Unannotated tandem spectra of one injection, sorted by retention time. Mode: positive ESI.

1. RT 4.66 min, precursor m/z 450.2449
153.0702 8
266.9317 7
293.9427 11
303.1096 10
317.0992 9
320.8170 12
323.2296 12
333.0621 8
342.2372 9
359.1601 7
380.9259 10
384.9411 8
407.0414 7
409.8569 8
416.1055 11
423.1747 10
439.2502 10
450.2414 100

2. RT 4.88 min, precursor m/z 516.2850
191.1244 6
235.1625 8
309.1896 9
314.9942 7
345.0117 6
347.1628 8
355.1247 8
363.1087 6
368.9571 6
435.1266 7
458.0246 8
468.9457 7
471.9847 7
472.4604 9
513.2672 6
513.7789 7
513.8403 6
516.2814 100

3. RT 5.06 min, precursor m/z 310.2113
129.0667 15
131.0868 17
154.0172 15
183.0402 14
193.0773 12
195.0346 12
250.1771 100
251.1809 12
253.1839 13
272.8692 10
277.0040 11
290.8799 12
294.2499 12
295.0048 17
302.9434 14
305.9366 12
307.1179 12
310.2068 11

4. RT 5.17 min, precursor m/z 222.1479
95.9691 15
101.9472 26
117.0584 15
127.0084 15
136.0188 27
143.0342 15
150.0371 52
152.0240 17
171.0774 15
177.0472 100
178.0514 16
178.9849 19
179.0496 19
189.0439 17
196.0754 17
203.0588 17
204.1209 16
222.1481 15

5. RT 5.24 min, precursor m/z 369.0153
102.0559 51
134.1050 52
164.9000 49
212.9173 50
234.9032 48
247.9359 47
263.1412 52
268.9223 48
278.8322 50
301.9710 62
304.9803 56
308.9063 50
320.9919 53
328.0121 53
328.9977 85
348.9989 100
358.0110 54
367.2008 55

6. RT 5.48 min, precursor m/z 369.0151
105.9854 47
108.9916 47
214.9957 62
245.9280 58
247.0310 68
247.9315 100
257.9340 67
261.1273 55
265.9346 44
270.9692 71
272.0021 57
281.0365 66
328.9951 59
329.9946 64
330.0910 58
336.9526 53
342.9779 54
355.9522 48

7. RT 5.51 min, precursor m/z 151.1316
93.0543 2
106.0647 4
107.0701 6
107.0864 2
115.0533 4
120.0790 8
121.0818 2
127.0444 2
131.9987 3
134.0959 28
135.1042 100
136.1085 12
137.1504 2
151.1301 13

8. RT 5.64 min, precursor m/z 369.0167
146.9885 52
188.1045 51
206.8626 52
252.9244 49
254.9319 57
281.0932 48
288.2047 52
303.9697 61
307.9905 63
310.9629 48
317.1171 50
321.1163 57
337.9543 53
338.9950 100
340.0026 56
348.0050 50
358.0034 55
360.0170 53

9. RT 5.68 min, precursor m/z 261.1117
123.1226 19
137.0525 19
148.0812 19
150.0079 16
158.9991 16
160.0976 14
167.9216 13
170.9604 13
179.0035 14
193.9411 18
195.9641 14
203.0705 16
211.8934 13
220.1121 14
221.9851 16
223.0479 19
236.9513 16
261.1123 100

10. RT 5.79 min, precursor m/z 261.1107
122.0803 8
128.1099 7
136.9198 7
156.9704 7
158.0545 8
176.9211 8
177.9788 9
186.0940 9
187.0960 9
187.1205 7
201.1069 10
204.8268 9
205.1060 7
220.9298 9
229.9607 8
249.1344 7
259.1410 19
261.1096 100

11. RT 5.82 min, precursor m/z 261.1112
108.0669 6
136.9174 4
138.9861 8
143.9927 6
151.0285 5
162.9253 4
165.1403 5
169.0686 6
196.9655 6
198.0787 4
199.0996 5
202.1298 4
208.1153 4
215.9715 6
229.0893 6
237.9572 4
243.1117 5
261.1106 100

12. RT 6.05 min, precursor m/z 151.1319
94.0660 4
98.1158 3
107.0785 3
108.8981 3
110.0601 4
120.0806 11
121.0840 3
122.0984 4
125.0135 3
132.0029 4
134.0962 34
135.1044 100
136.1060 17
136.9105 3
137.1116 4
148.1127 3
149.1195 4
151.1312 23

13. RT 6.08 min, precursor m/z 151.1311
91.0541 4
106.0678 5
118.0640 6
119.0473 4
120.0825 8
122.0964 8
123.1049 5
131.9970 5
132.9964 4
134.0965 30
134.9406 4
135.0516 3
135.1037 100
136.1092 16
137.1085 5
138.0258 4
148.1078 4
151.1302 19

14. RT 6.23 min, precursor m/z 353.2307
101.9474 7
114.0543 7
184.0757 7
187.1170 15
235.1107 8
242.1043 8
244.9927 6
273.8960 8
273.9619 7
274.0245 8
277.0969 7
284.9872 10
304.9699 8
316.8691 6
318.9876 6
326.8914 6
347.9717 8
353.2278 100

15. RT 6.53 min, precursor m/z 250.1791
115.0362 11
121.0622 15
143.0820 11
148.1224 14
164.9920 11
168.9419 13
175.0650 11
183.0134 14
184.9462 11
203.1866 10
206.1648 15
209.9396 10
210.1588 16
212.0096 13
224.0627 11
224.9065 11
227.9431 16
250.1769 100

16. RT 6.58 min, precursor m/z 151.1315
94.0718 2
106.0628 2
107.0720 2
108.0772 2
110.9786 2
118.0656 2
119.0771 2
120.0780 7
122.0693 3
122.0979 2
134.0964 30
134.1441 2
135.1038 100
136.1069 14
151.1297 29

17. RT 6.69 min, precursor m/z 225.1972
100.1130 42
101.9500 100
120.9504 45
125.9520 50
142.8843 42
142.9731 55
143.1128 99
144.1217 34
155.0934 48
159.9616 35
160.9865 36
165.1070 55
169.0596 45
172.0524 49
178.1035 46
193.1564 39
198.1347 40
202.9681 43

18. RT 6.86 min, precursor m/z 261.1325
132.8840 8
136.0735 9
178.8960 8
178.9972 8
179.1224 11
182.9838 12
190.9568 10
200.0331 10
200.9348 9
207.9518 13
212.9987 11
219.1331 13
224.9543 11
238.9407 9
245.1018 10
245.1797 10
245.9750 13
261.1289 100

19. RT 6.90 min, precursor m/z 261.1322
101.9494 10
112.9243 13
119.0864 10
131.9999 12
142.9059 10
163.0676 7
196.9125 11
217.0434 13
218.0679 11
220.9368 7
228.9538 7
233.1132 11
245.1922 8
251.0038 8
251.1237 10
259.0988 11
259.2622 12
261.1310 100

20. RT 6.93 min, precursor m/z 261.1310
135.0771 13
140.9428 10
154.9152 10
169.0145 10
172.0134 8
177.0058 9
178.0134 10
186.9355 12
187.1097 14
195.9949 12
199.9543 9
219.0830 14
220.0178 10
228.0274 18
244.1245 12
244.9243 8
246.1124 12
261.1309 100

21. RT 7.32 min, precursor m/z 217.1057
132.0047 8
132.9277 9
146.9573 8
160.0726 6
160.1104 6
168.9886 4
188.0773 4
191.0338 10
196.0534 8
204.0188 8
204.0387 4
217.1053 100

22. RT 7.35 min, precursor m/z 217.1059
102.9789 12
121.0819 11
128.9606 10
143.0797 8
150.1226 11
154.9995 6
174.9966 15
175.9985 10
176.1411 7
177.0032 9
186.1255 12
195.0432 13
198.9313 11
215.1248 12
217.1035 100

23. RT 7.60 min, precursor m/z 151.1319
103.0555 4
106.0645 3
107.0725 6
120.0810 9
121.0847 3
134.0965 29
135.1039 100
136.1079 14
137.1154 3
151.1312 14

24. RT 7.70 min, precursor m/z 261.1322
164.9408 7
172.9987 11
173.1322 7
175.0254 7
176.8892 7
176.9447 10
202.1439 7
204.1436 8
205.0460 7
205.9674 13
215.1796 8
222.1750 8
229.0741 7
229.1223 8
237.0707 9
249.1185 8
259.1642 25
261.1301 100

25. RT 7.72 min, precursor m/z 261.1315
88.9566 9
101.9493 7
110.9743 9
155.0488 10
164.9689 6
169.9885 8
176.9527 10
179.9622 8
197.0884 11
222.0444 7
222.1858 20
222.2579 10
235.1411 7
238.1137 7
238.9098 6
244.1243 7
259.1653 9
261.1295 100

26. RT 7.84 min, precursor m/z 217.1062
125.0959 4
133.9253 10
136.9198 8
158.0144 5
159.0368 9
168.9290 7
174.9970 10
175.1150 12
176.9608 6
181.1175 8
186.1091 7
193.0055 7
217.1041 100

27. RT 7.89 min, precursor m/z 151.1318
91.0563 4
94.0758 4
107.0700 3
110.9766 3
115.0534 3
117.0709 4
119.0734 4
120.0804 14
121.0285 5
121.0826 4
122.0979 4
132.0046 4
134.0958 47
135.1045 100
136.1083 34
137.1112 4
148.1128 3
151.1310 35

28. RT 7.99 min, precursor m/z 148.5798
104.0134 3
106.0047 3
106.0623 3
107.0700 3
108.0826 3
117.0709 2
119.0690 3
120.0793 11
121.0819 3
122.0979 3
124.0142 2
132.0798 3
134.0960 34
134.9453 2
135.1042 100
136.1050 5

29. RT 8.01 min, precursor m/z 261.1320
98.0726 12
105.0675 11
128.0087 9
135.0837 6
150.0446 11
154.0248 10
160.9021 8
170.0666 15
175.0204 10
177.0377 7
178.0746 10
201.1607 8
203.1384 17
212.1544 10
219.9677 13
221.8816 11
233.9862 10
261.1310 100

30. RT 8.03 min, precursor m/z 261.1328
120.0265 11
123.1161 12
156.9780 14
163.1338 10
172.9517 12
176.0777 13
178.9067 10
179.9651 15
181.9650 11
196.9321 10
203.1366 19
204.1524 18
222.1810 9
229.0744 10
237.0341 13
244.0716 9
259.1649 12
261.1304 100

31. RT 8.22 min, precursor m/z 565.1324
138.1311 35
139.1357 100
140.1416 44
141.1451 15
172.1167 18
274.0996 29
298.0277 14
315.1498 16
319.2224 14
332.0448 16
407.1583 14
409.1639 22
420.1294 30
422.1294 23
443.8172 15
486.1390 20
487.1468 15
488.1461 21

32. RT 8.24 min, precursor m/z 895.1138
139.1348 31
140.1365 7
140.1547 5
160.1078 5
178.1143 6
274.0891 100
275.0938 15
276.0883 7
277.0850 8
278.0751 5
292.1033 4
452.0052 5
465.2513 5
557.7138 5
644.0035 8
719.4576 6
721.1616 5
767.4041 4

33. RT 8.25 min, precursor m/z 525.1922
139.1372 45
139.1575 13
139.1857 14
140.1426 23
156.9505 13
181.9273 15
274.0895 100
274.9313 14
275.0816 14
276.0876 21
283.2932 18
298.1170 15
343.0665 14
367.0141 13
438.0169 15
479.5076 16
484.3615 12
485.9221 16

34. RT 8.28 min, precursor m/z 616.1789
141.0183 14
177.1620 16
187.1558 19
202.8548 17
289.9541 15
361.2340 13
407.3229 13
415.9637 12
426.3415 12
443.1256 12
443.5404 13
498.1489 18
528.9546 12
553.5994 13
557.1580 73
558.1616 25
614.1932 16
616.1710 100

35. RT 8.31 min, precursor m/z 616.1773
209.1300 9
268.8994 10
335.2196 9
347.2221 9
354.1653 11
368.8347 10
471.7772 14
492.0212 8
498.1437 24
520.5024 8
552.4432 9
555.1877 9
557.1611 27
558.1755 19
571.0366 9
614.1694 8
614.2408 10
616.1759 100

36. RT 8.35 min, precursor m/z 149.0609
105.0311 6
105.9505 2
106.0027 7
106.0395 2
107.0761 2
115.0490 3
119.0689 3
120.0802 5
121.0824 8
122.0209 3
122.1000 2
132.0011 5
134.0966 34
134.9266 2
135.1041 100
136.1067 15
149.0598 25

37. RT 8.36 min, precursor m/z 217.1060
105.0335 28
106.0348 8
118.9777 8
147.9867 7
160.9120 7
160.9915 27
165.9955 7
177.0348 8
179.0016 26
179.9998 7
185.0977 8
195.0509 8
195.1347 7
197.0101 18
205.0974 8
207.0343 7
215.0220 8
217.1062 100

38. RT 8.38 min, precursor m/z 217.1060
97.9956 9
105.0333 38
114.9359 9
147.9839 8
160.9913 36
162.9862 9
165.9930 10
166.9919 9
174.9931 11
179.0016 35
186.0432 13
195.0469 20
197.0121 45
204.0584 9
205.0974 10
211.0252 9
215.1154 9
217.1049 100

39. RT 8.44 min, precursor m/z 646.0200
136.9268 6
190.0392 5
278.8887 5
337.1019 4
366.0005 4
367.2122 5
380.7358 4
467.9379 4
486.3651 6
517.2430 6
517.8995 5
523.3851 4
545.9373 5
554.0256 5
601.7668 4
625.8768 4
642.2586 5
644.0089 100

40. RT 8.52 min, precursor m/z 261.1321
110.9513 7
119.0473 6
121.9638 7
130.0295 7
193.0443 10
196.9404 8
197.0131 5
197.9724 7
204.8325 4
206.8856 5
221.0995 6
236.9544 4
256.8900 7
259.1629 10
261.1299 100

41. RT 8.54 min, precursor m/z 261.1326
130.0317 7
130.9433 9
133.0652 11
140.9167 7
177.9389 9
182.9352 8
201.1661 6
203.1383 12
214.9520 10
219.1064 10
219.1329 9
221.1408 7
222.0978 8
244.0559 7
244.1119 10
259.1147 7
259.1676 14
261.1289 100

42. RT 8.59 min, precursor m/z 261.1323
148.1175 7
160.9827 10
203.0930 6
203.1440 10
207.9804 9
219.1005 7
219.1270 8
245.1796 5
259.2813 8
261.1317 100

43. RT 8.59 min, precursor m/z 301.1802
135.0307 89
139.1105 50
168.9729 69
174.9886 73
185.1925 51
186.9108 60
217.1518 55
237.0462 56
253.1904 51
255.0622 71
261.0887 74
262.9604 51
265.1271 55
265.1497 90
273.2179 68
279.0948 79
297.0972 100
299.1985 68

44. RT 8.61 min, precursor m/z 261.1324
135.0192 7
135.1117 6
142.9796 8
145.0694 7
162.0323 7
164.9818 9
198.9592 6
219.0416 6
219.7786 7
221.9585 7
222.1275 6
226.9046 6
238.9591 7
239.1037 6
245.1547 7
245.1926 8
259.1618 11
261.1307 100

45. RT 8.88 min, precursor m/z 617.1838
134.9776 61
167.0409 51
187.0225 57
188.1046 54
199.1137 65
274.9478 52
292.9203 67
310.9842 51
311.9395 71
351.9443 55
477.9894 52
557.1624 95
557.2346 74
558.0523 64
558.1542 100
559.1747 60
567.3240 52
583.6948 67

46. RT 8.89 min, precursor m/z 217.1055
98.9733 9
103.0334 8
128.0559 9
128.9854 6
134.9452 10
142.9939 7
146.0154 8
149.0345 9
149.9422 6
154.9399 8
157.0054 7
157.0253 7
170.1885 6
175.1098 10
177.0773 8
213.0452 9
217.1043 100

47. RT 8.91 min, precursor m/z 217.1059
92.9000 7
107.0906 6
117.0472 10
138.0539 7
158.9590 10
161.0585 6
163.0016 6
167.0409 10
174.1078 9
174.9911 9
177.0084 6
181.0988 11
204.9294 9
215.0863 8
217.1036 100

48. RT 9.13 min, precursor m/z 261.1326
97.9897 11
99.0643 4
99.9398 11
102.9565 13
134.9983 11
145.0118 10
147.1116 8
218.0089 11
218.9120 6
218.9473 4
219.9320 6
222.1897 11
239.9719 8
259.1651 9
259.2894 7
261.1296 100

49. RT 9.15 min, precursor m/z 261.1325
101.9474 7
132.9850 7
134.9221 6
149.0928 8
162.0045 7
176.0644 8
178.9066 7
189.1623 7
201.1041 6
219.9262 6
220.9367 7
221.1587 7
239.8829 6
242.1012 8
256.9601 6
258.2698 6
259.1661 9
261.1320 100

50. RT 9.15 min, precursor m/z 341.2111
135.1256 79
145.0095 68
151.0555 63
183.0538 81
208.9632 75
232.0660 70
240.9506 70
241.8566 71
265.1304 89
269.9448 85
275.1161 99
275.9816 99
295.2033 75
303.2277 100
303.9525 71
323.1993 71
335.4019 77
339.2582 74

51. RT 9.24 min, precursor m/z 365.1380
132.9827 9
189.0063 7
189.0474 6
196.9432 8
237.0800 7
264.9036 6
268.9909 8
277.2129 6
281.9582 7
291.9502 8
296.9703 8
303.2693 7
317.9541 6
321.1275 6
327.1829 6
333.2731 7
345.2188 6
365.1358 100

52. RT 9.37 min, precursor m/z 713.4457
243.9379 13
341.2039 9
343.2324 12
347.1741 10
357.9772 9
371.9489 17
415.2417 10
430.9358 10
449.1411 10
482.4669 9
507.9254 11
517.0803 10
586.8870 9
611.8661 10
632.8469 10
644.0089 9
644.1466 10
713.4374 100

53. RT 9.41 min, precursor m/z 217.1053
120.0810 8
133.9276 7
135.0771 9
166.1547 4
175.2257 6
177.0005 8
177.1091 7
185.0897 8
185.9653 12
187.0525 8
188.9161 6
210.2166 5
215.0864 6
217.1036 100

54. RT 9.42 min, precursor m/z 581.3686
135.0054 10
156.0766 10
218.9210 12
235.2726 12
261.0696 10
289.1652 13
294.2417 21
309.1845 27
310.1834 15
311.1386 13
311.1953 15
343.0039 11
455.6641 11
461.8834 12
507.2753 13
512.5153 11
515.3034 12
581.3661 100

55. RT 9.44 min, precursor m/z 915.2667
206.8741 2
266.1587 2
294.2401 100
295.2421 17
332.6559 3
376.8781 2
571.2652 3
586.1833 2
643.1064 2
644.0067 18
645.0172 7
645.9962 2
687.8531 2
756.9869 2
857.6249 2

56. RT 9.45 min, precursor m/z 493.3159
128.1392 10
133.0837 11
163.0067 11
173.0800 11
188.0718 10
232.0842 14
244.0498 12
278.2245 11
294.2361 15
333.1606 10
339.2143 12
394.0181 12
398.7689 11
429.3220 11
431.2251 10
466.1102 13
469.0926 10
493.3111 100

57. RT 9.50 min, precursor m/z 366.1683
130.1590 8
132.0481 4
136.9269 4
143.1162 7
163.0474 4
194.0126 9
199.1799 100
200.1843 4
237.0146 32
239.0135 6
299.1765 4
306.9928 4
319.3720 4
323.1960 6
324.2094 4
325.2161 5
327.2012 4
364.1946 4

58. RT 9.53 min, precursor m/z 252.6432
102.9264 11
110.1019 13
118.9213 50
122.9108 14
136.9302 100
143.9762 18
154.9408 46
155.9723 13
172.9500 24
174.9466 14
190.9568 11
191.1756 15
200.0811 13
202.9939 11
205.1575 13
211.1411 11
225.9735 11
229.8583 11

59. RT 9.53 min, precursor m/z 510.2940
102.0681 25
112.9899 24
133.0850 19
167.9825 39
184.0749 33
188.1054 18
196.9797 44
204.0984 23
209.1159 18
213.0191 20
216.9821 33
330.6554 19
331.0681 19
449.2394 39
467.2409 26
507.8091 25
508.0333 19
510.2936 100

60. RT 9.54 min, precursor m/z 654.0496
147.0828 15
155.0639 14
221.1352 24
232.1336 17
243.1523 14
272.8302 19
316.8553 14
333.2280 16
355.2237 21
365.1342 40
419.2478 14
455.6516 14
494.7936 15
526.2640 18
562.3297 16
616.1773 22
652.3901 17
654.0480 100

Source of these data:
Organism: Streptococcus pneumoniae
MS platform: maXis
Run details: material: biofilm extract
Data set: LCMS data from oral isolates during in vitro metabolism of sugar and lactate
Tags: oral bacteria
